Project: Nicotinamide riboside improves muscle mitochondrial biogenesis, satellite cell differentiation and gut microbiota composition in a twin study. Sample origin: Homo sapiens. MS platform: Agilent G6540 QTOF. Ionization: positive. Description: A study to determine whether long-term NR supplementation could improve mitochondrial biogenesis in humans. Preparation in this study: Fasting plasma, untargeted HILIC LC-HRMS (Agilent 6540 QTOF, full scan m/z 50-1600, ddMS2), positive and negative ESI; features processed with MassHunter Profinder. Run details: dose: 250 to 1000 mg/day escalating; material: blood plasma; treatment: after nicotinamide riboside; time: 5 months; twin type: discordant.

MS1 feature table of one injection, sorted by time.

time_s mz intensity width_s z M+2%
44 816.608 9.4e2 4 - -
44 239.149 9.4e2 34 - -
44 300.202 8.3e2 3 - -
44 738.541 6.2e2 4 - -
45 172.133 2.4e3 2 - -
45 728.550 2.1e3 4 - -
45 599.389 1.6e3 2 - -
45 791.577 1.6e3 6 - -
45 583.253 1.4e3 4 - -
45 213.099 1.4e3 6 - -
45 801.586 1.2e3 2 - -
45 820.521 9.9e2 7 1 -
45 824.645 8.2e2 6 - -
45 193.141 5.9e2 3 - -
45 802.591 2.3e3 6 1 -
45 624.321 2.1e3 2 - -
45 354.264 1.2e3 6 - -
45 1523.094 1.1e3 2 1 -
45 126.127 7.5e2 4 - -
45 391.283 7.4e2 6 - -
45 208.169 5.8e2 4 - -
45 665.298 5.6e2 4 - -
46 822.603 1.5e3 3 - -
46 123.116 1.2e3 2 - -
46 170.154 7.6e2 9 - -
46 845.528 6.0e2 8 - -
46 195.087 5.9e2 9 - -
46 826.579 5.8e2 4 - -
46 738.506 2.1e3 3 - -
46 192.138 1.8e3 5 - -
46 412.306 1.5e3 3 - -
46 702.536 1.3e3 6 - -
46 150.127 8.8e2 13 - -
46 210.159 5.4e2 4 - -
46 319.283 4.7e2 7 - -
47 212.144 1.5e3 27 - -
47 391.340 6.9e2 5 - -
47 139.050 6.5e2 9 - -
47 175.095 6.0e2 7 - -
47 601.470 5.2e2 65 - -
47 541.449 5.2e2 9 - -
48 350.326 2.3e3 20 1 -
48 207.093 1.4e3 3 - -
48 235.099 1.3e3 6 - -
48 336.321 1.1e3 5 - -
48 352.176 9.7e2 5 - -
48 164.074 7.8e2 4 - -
48 474.209 7.5e2 6 - -
48 203.065 6.7e2 6 - -
48 435.221 6.1e2 3 - -
48 186.148 5.7e2 5 - -
48 154.160 5.6e2 2 - -
48 257.224 4.7e2 8 - -
48 716.528 2.1e3 3 1 -
48 515.412 1.5e3 16 - -
48 490.184 1.1e3 4 - -
48 565.565 8.2e2 18 - -
48 538.538 5.8e2 31 - -
48 245.193 4.6e2 7 - -
49 364.248 1.2e3 5 - -
49 210.134 7.6e2 4 - -
49 168.066 6.1e2 7 - -
49 234.221 5.7e2 21 - -
49 137.114 5.3e2 5 - -
49 288.290 1.7e3 12 - -
49 532.439 1.6e3 17 1 -
49 226.159 1.6e3 15 - -
49 195.185 7.6e2 7 - -
49 123.098 7.3e2 18 - -
49 391.343 7.0e2 24 - -
49 142.097 6.6e2 6 - -
49 309.297 5.8e2 3 - -
49 181.170 5.7e2 8 - -
49 213.196 5.3e2 8 - -
49 583.258 4.0e2 7 - -
50 386.290 2.4e3 4 - -
50 257.175 2.2e3 4 - -
50 128.070 1.2e3 5 - -
50 716.353 9.3e2 3 - -
50 58.065 8.6e2 2 - -
50 366.371 4.8e2 8 - -
50 566.567 4.7e2 6 - -
50 816.593 4.4e2 2 - -
51 682.364 2.3e3 4 1 -
51 226.181 1.3e3 16 - -
51 470.384 8.4e2 4 - -
51 122.054 6.3e2 14 - -
51 344.227 4.0e2 4 - -
51 336.317 1.2e3 9 - -
51 615.488 8.8e2 18 - -
51 326.234 8.4e2 2 - -
51 384.273 8.1e2 6 - -
51 422.343 8.0e2 6 - -
51 157.135 7.3e2 6 - -
51 516.417 6.1e2 15 - -
51 262.253 5.8e2 27 - -
51 381.342 5.8e2 9 - -
51 218.078 5.3e2 3 - -
51 200.165 5.0e2 7 - -
51 400.304 4.0e2 6 - -
52 249.134 1.5e3 4 - -
52 255.160 1.3e3 2 - -
52 399.357 8.4e2 4 - -
52 322.287 7.7e2 18 - -
52 615.485 6.9e2 11 - -
52 141.103 5.2e2 12 - -
52 256.263 3.8e2 9 - -
53 633.256 2.3e3 5 1 -
53 139.123 1.8e3 16 - -
53 138.092 1.8e3 2 - -
53 466.352 1.1e3 6 - -
53 458.347 1.0e3 4 - -
53 199.130 1.0e3 9 - -
53 1358.829 6.4e2 2 - -
53 311.314 1.1e3 37 - -
53 462.321 9.9e2 5 - -
53 148.112 8.6e2 13 - -
53 484.373 7.4e2 4 - -
53 600.257 5.9e2 3 - -
53 147.982 4.8e2 4 - -
54 464.336 1.8e3 2 - -
54 299.140 1.3e3 4 - -
54 438.323 9.8e2 5 - -
54 162.127 8.3e2 15 - -
54 287.235 5.9e2 4 - -
54 340.350 5.7e2 14 - -
54 382.259 5.3e2 4 - -
54 132.102 1.9e3 16 - -
54 336.217 1.4e3 4 - -
54 356.245 1.4e3 4 - -
54 428.337 1.1e3 20 - -
54 831.637 7.1e2 5 1 -
54 109.076 6.6e2 13 - -
54 147.055 5.6e2 5 - -
54 430.359 5.3e2 5 - -
54 320.172 4.4e2 3 - -
54 408.330 3.9e2 5 - -
55 833.651 1.9e3 5 - -
55 738.353 1.5e3 4 1 -
55 923.012 1.5e3 20 - -
55 384.347 1.5e3 17 - -
55 486.262 1.4e3 2 - -
55 749.518 1.4e3 4 - -
55 755.361 1.1e3 3 - -
55 114.055 1.1e3 12 - -
55 129.102 1.0e3 10 - -
55 167.056 1.0e3 2 - -
55 849.627 9.2e2 4 - -
55 835.662 7.9e2 4 - -
55 364.143 6.7e2 12 - -
55 171.149 6.4e2 9 - -
55 172.099 5.7e2 11 - -
55 216.195 5.3e2 10 - -
56 470.288 2.3e3 3 1 -
56 556.442 1.7e3 156 - -
56 301.216 1.4e3 4 - -
56 371.327 1.3e3 4 - -
56 733.620 1.0e3 4 - -
56 466.299 9.1e2 4 - -
56 791.599 7.5e2 4 - -
56 242.222 7.0e2 26 - -
56 440.382 6.3e2 15 - -
56 193.142 5.9e2 9 - -
56 213.142 5.3e2 4 - -
56 466.246 2.4e3 4 2 -
56 213.123 1.1e3 5 - -
56 778.589 1.0e3 5 - -
56 436.306 8.5e2 5 - -
56 136.049 7.2e2 4 - -
56 825.683 7.2e2 5 - -
56 770.607 6.7e2 7 - -
57 229.144 1.9e3 3 - -
57 779.600 1.4e3 3 - -
57 664.457 1.3e3 19 1 -
57 827.690 9.7e2 4 - -
57 122.080 9.0e2 3 - -
57 312.157 8.0e2 18 - -
57 707.594 7.7e2 5 - -
57 223.216 5.9e2 4 - -
57 358.093 4.8e2 12 - -
57 156.113 4.6e2 7 - -
57 836.660 4.1e2 4 - -
57 290.107 3.9e2 6 - -
57 430.317 1.6e3 3 - -
57 490.228 1.4e3 3 - -
57 779.604 1.4e3 6 - -
57 206.081 1.0e3 3 - -
57 773.647 8.1e2 5 1 -
57 272.231 4.9e2 10 - -
57 850.621 4.4e2 3 - -
58 451.164 1.8e3 4 - -
58 210.159 7.3e2 11 - -
58 283.175 6.8e2 9 - -
58 365.344 5.1e2 6 - -
58 234.097 4.2e2 6 - -
59 743.604 1.9e3 5 1 -
59 771.634 1.6e3 5 - -
59 753.589 1.5e3 4 1 -
59 312.325 1.2e3 16 - -
59 537.535 1.2e3 6 - -
59 157.135 7.4e2 7 - -
59 391.284 6.8e2 15 - -
59 749.551 5.8e2 4 - -
59 402.320 5.6e2 4 - -
59 710.206 5.2e2 15 - -
59 751.573 1.6e3 5 1 -
59 301.119 1.4e3 15 - -
59 241.094 1.2e3 3 - -
59 266.223 8.3e2 31 - -
59 769.603 7.7e2 4 - -
59 237.233 7.4e2 5 - -
59 741.590 5.9e2 2 - -
59 166.122 4.8e2 13 - -
60 745.618 1.6e3 5 1 -
60 337.143 1.2e3 8 - -
60 767.551 1.0e3 10 - -
60 746.566 7.4e2 10 - -
60 385.350 6.9e2 15 - -
60 172.097 6.6e2 3 - -
60 319.285 6.1e2 4 - -
60 127.087 4.9e2 10 - -
60 125.089 4.3e2 11 - -
60 380.337 2.3e3 45 - -
60 308.295 2.0e3 37 1 -
60 448.199 1.4e3 3 - -
60 116.071 1.2e3 4 - -
60 504.166 9.6e2 2 - -
60 374.290 7.9e2 6 - -
60 111.092 7.1e2 5 - -
60 488.193 6.8e2 2 - -
60 279.157 4.2e2 3 - -
60 790.605 3.9e2 6 - -
61 245.096 1.6e3 3 - -
61 428.299 1.1e3 4 - -
61 541.451 7.8e2 15 - -
61 200.164 5.9e2 7 - -
61 148.113 5.9e2 5 - -
61 378.324 5.7e2 6 - -
61 308.186 5.1e2 4 - -
61 708.499 5.0e2 27 - -
61 649.528 4.5e2 2 - -
61 188.103 4.4e2 2 - -
62 741.530 1.8e3 6 1 30
62 439.382 1.5e3 41 - -
62 398.373 7.6e2 11 - -
62 792.463 6.6e2 5 - -
62 713.557 6.6e2 9 - -
62 1430.136 5.7e2 4 1 -
62 732.553 1.1e3 12 - -
62 195.187 4.3e2 9 - -
62 1487.152 4.2e2 2 - -
63 739.515 1.4e3 6 1 -
63 779.535 1.1e3 4 - -
63 227.128 9.4e2 3 - -
63 273.219 6.0e2 8 - -
63 102.067 5.1e2 3 - -
64 512.416 2.2e3 156 - -
64 723.539 2.0e3 6 1 -
64 394.208 1.7e3 4 - -
64 1402.109 1.1e3 4 1 -
64 793.467 5.7e2 6 1 -
64 363.307 4.6e2 4 - -
64 828.426 4.1e2 9 - -
64 472.374 3.9e2 4 - -
64 356.191 2.0e3 3 - -
64 1378.107 1.2e3 3 - -
64 105.033 9.4e2 2 - -
64 408.328 5.8e2 6 - -
64 790.446 4.8e2 3 - -
64 791.454 4.1e2 4 - -
65 1376.096 8.3e2 3 1 -
65 829.677 5.9e2 5 - -
65 826.423 4.5e2 4 - -
65 621.497 4.2e2 2 - -
65 248.168 1.8e3 4 - -
65 382.260 1.6e3 4 - -
65 713.499 8.3e2 5 1 -
65 199.130 8.0e2 20 - -
65 422.345 6.2e2 9 - -
66 697.527 1.1e3 5 1 -
66 370.248 1.0e3 4 - -
66 695.509 8.3e2 6 - -
66 707.491 8.1e2 23 - -
66 671.510 7.4e2 2 - -
66 1146.837 5.1e2 2 - -
67 377.185 1.4e3 2 - -
67 336.320 1.2e3 22 - -
67 282.280 8.7e2 6 - -
67 203.065 6.3e2 21 - -
67 184.169 6.1e2 2 - -
67 172.096 5.4e2 8 - -
67 199.082 4.4e2 8 - -
67 214.180 4.3e2 11 - -
67 178.158 4.2e2 12 - -
67 330.227 2.1e3 4 - -
67 195.149 8.8e2 4 - -
67 410.347 7.2e2 14 - -
67 539.205 5.4e2 4 - -
67 672.523 4.6e2 25 - -
67 211.142 4.4e2 6 - -
68 481.363 1.4e3 4 - -
68 937.591 1.0e3 2 - -
68 659.513 8.3e2 6 - -
68 953.549 8.1e2 3 1 -
68 237.231 6.9e2 4 - -
68 372.274 6.3e2 15 - -
68 141.102 5.8e2 7 - -
68 952.547 5.4e2 4 - -
68 123.094 5.4e2 5 - -
68 164.103 1.9e3 3 - -
68 245.093 1.5e3 3 - -
68 185.091 7.8e2 3 - -
68 339.268 5.8e2 6 - -
68 133.077 5.4e2 8 - -
68 847.685 4.7e2 2 - -
68 157.170 4.4e2 4 - -
68 288.251 3.9e2 5 - -
69 633.497 1.1e3 4 - -
69 229.198 8.8e2 31 - -
69 400.271 7.6e2 3 - -
69 271.202 7.0e2 7 - -
69 243.207 6.5e2 22 - -
69 428.383 4.4e2 15 - -
70 626.301 2.1e3 4 1 -
70 284.186 1.9e3 7 - -
70 315.265 9.9e2 4 - -
70 285.184 6.5e2 3 - -
70 340.353 6.4e2 12 - -
70 234.221 6.0e2 21 - -
70 142.097 4.1e2 15 - -
70 297.253 8.5e2 6 - -
70 351.328 6.7e2 7 - -
70 300.202 5.5e2 15 - -
70 193.141 5.2e2 13 - -
70 74.096 5.0e2 7 - -
70 454.375 4.5e2 7 - -
71 550.388 2.0e3 4 1 -
71 346.259 1.4e3 4 - -
71 572.368 1.0e3 4 - -
71 243.135 8.6e2 8 - -
71 590.319 8.3e2 4 - -
71 251.185 7.2e2 4 - -
71 100.112 7.1e2 4 - -
71 213.196 5.7e2 19 - -
71 171.149 5.0e2 23 - -
71 90.935 4.9e2 13 - -
71 100.075 4.6e2 5 - -
71 364.341 1.9e3 18 - -
71 288.290 1.9e3 28 - -
71 356.243 1.4e3 2 - -
71 336.314 1.3e3 6 - -
71 226.179 1.1e3 10 - -
71 337.143 8.8e2 16 - -
71 538.387 8.3e2 3 - -
71 346.131 6.8e2 9 - -
71 328.213 6.4e2 4 - -
71 195.149 5.6e2 13 - -
71 64.015 5.2e2 5 - -
71 358.093 5.2e2 8 - -
71 606.294 4.8e2 3 - -
71 155.117 4.4e2 14 - -
71 213.139 4.3e2 10 - -
72 226.159 1.3e3 24 - -
72 409.371 9.4e2 20 - -
72 195.184 4.2e2 4 - -
72 202.179 4.0e2 10 - -
73 244.192 1.5e3 10 - -
73 402.285 1.3e3 3 - -
73 676.283 1.2e3 4 - -
73 566.321 1.1e3 4 - -
73 617.465 1.0e3 4 - -
73 223.118 7.1e2 4 - -
73 122.081 7.0e2 9 - -
73 391.285 6.6e2 12 - -
73 536.370 6.3e2 3 - -
73 498.404 3.9e2 7 - -
73 227.174 1.6e3 13 - -
73 240.147 1.1e3 6 - -
73 325.199 6.0e2 6 - -
73 1091.704 5.9e2 2 - -
73 122.055 5.6e2 11 - -
73 618.478 4.9e2 3 - -
73 582.292 4.8e2 4 - -
73 299.138 4.4e2 4 - -
73 429.340 4.2e2 9 - -
73 484.406 4.0e2 8 - -
74 496.420 2.3e3 34 - -
74 1067.701 1.5e3 4 1 -
74 1003.708 1.4e3 3 - -
74 613.257 1.1e3 4 1 -
74 732.343 9.2e2 3 - -
74 125.071 6.3e2 9 - -
74 162.127 5.6e2 21 - -
74 1070.720 4.3e2 2 - -
74 170.128 3.9e2 4 - -
75 593.332 2.0e3 4 1 -
75 1001.694 1.7e3 4 1 -
75 594.485 1.5e3 3 - -
75 562.324 1.4e3 4 1 -
75 504.344 9.2e2 4 - -
